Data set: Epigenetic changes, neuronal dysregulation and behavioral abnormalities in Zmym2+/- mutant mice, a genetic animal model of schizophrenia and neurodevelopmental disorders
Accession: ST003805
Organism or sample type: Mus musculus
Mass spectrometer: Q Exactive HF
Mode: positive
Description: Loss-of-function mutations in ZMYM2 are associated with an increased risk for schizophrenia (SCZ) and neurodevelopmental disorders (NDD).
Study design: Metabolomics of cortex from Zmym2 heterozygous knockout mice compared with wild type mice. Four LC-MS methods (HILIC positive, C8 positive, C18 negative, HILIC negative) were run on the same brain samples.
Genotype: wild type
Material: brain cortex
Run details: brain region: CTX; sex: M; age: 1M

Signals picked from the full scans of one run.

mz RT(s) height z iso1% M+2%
198.186 275 2.0e6 - - -
328.233 275 1.4e6 - - -
228.027 275 5.5e5 - - -
311.206 275 5.2e5 1 18 -
180.033 276 6.7e5 - - -
148.061 277 1.4e6 - - -
116.035 277 5.5e5 - - -
104.071 277 5.2e5 - - -
166.098 278 1.1e6 - - -
191.066 278 3.1e5 1 9 -
158.027 278 1.2e6 - - -
177.059 278 1.1e6 - - -
196.170 278 1.1e6 - - -
198.186 278 2.0e6 - - -
125.071 278 1.9e6 - - -
130.050 278 1.8e6 - - -
166.098 278 1.1e6 - - -
195.123 278 9.8e5 - - -
141.001 278 4.8e5 - - -
123.092 278 4.8e5 - - -
386.275 278 3.6e5 - - -
186.222 278 2.6e5 - - -
118.065 279 6.6e5 - - -
100.076 279 2.6e6 - - -
114.067 279 8.8e5 - - -
140.107 280 4.3e5 - - -
100.076 280 2.6e6 - - -
216.086 280 8.8e5 - - -
114.067 280 5.9e5 - - -
627.535 280 1.2e6 1 47 12
625.519 280 3.4e5 1 50 -
195.088 280 3.2e5 - - -
123.056 280 2.7e6 - - -
125.071 280 2.1e6 - - -
196.170 280 1.2e6 - - -
118.065 280 6.5e5 - - -
134.045 281 2.4e6 - - -
195.123 281 7.1e5 - - -
123.092 281 5.4e5 - - -
140.107 282 4.5e5 - - -
126.092 282 2.8e5 - - -
599.504 282 1.6e6 1 45 9
788.543 282 1.1e6 1 51 12
139.050 282 1.4e6 - - -
196.170 282 1.2e6 - - -
793.499 282 2.9e5 1 43 -
125.071 283 2.1e6 - - -
140.107 283 4.0e5 - - -
123.056 283 2.7e6 - - -
139.050 283 2.0e6 - - -
134.045 283 1.7e6 - - -
166.098 283 9.1e5 - - -
123.092 283 5.2e5 - - -
148.061 283 4.7e5 - - -
198.186 283 2.1e6 - - -
216.086 283 8.5e5 - - -
118.065 284 6.4e5 - - -
344.262 284 3.8e5 1 24 -
100.076 284 2.4e6 - - -
140.107 284 4.2e5 - - -
139.050 285 2.2e6 1 6 1
118.065 285 6.4e5 - - -
603.535 285 3.4e5 - - -
766.559 286 2.2e6 - - -
186.222 286 2.9e5 - - -
767.562 287 1.0e6 - - -
749.532 287 7.3e5 1 48 -
771.515 287 5.1e5 1 47 12
125.071 287 1.9e6 - - -
239.149 287 7.5e5 - - -
139.050 287 2.2e6 - - -
196.170 288 1.2e6 - - -
377.145 288 5.9e5 - - -
551.504 288 3.2e5 1 36 9
198.186 288 2.1e6 - - -
114.067 289 6.3e5 - - -
176.056 289 2.8e6 - - -
123.056 289 2.5e6 - - -
158.045 289 8.8e5 - - -
141.001 289 5.0e5 - - -
118.065 289 5.9e5 - - -
86.060 289 2.9e5 - - -
166.098 289 9.1e5 - - -
104.071 289 3.4e5 1 5 -
148.061 290 6.5e5 1 7 -
140.107 290 4.5e5 - - -
198.186 290 2.1e6 - - -
216.086 290 9.0e5 - - -
130.050 290 5.0e5 - - -
742.538 290 3.2e5 1 47 11
125.071 290 2.2e6 1 7 -
196.170 290 1.2e6 - - -
132.077 290 3.3e5 - - -
212.053 290 2.8e5 1 10 -
100.076 290 2.5e6 - - -
198.038 290 1.8e6 - - -
123.092 290 5.8e5 - - -
263.074 291 3.9e5 - - -
195.088 291 3.0e5 - - -
147.077 291 2.9e5 - - -
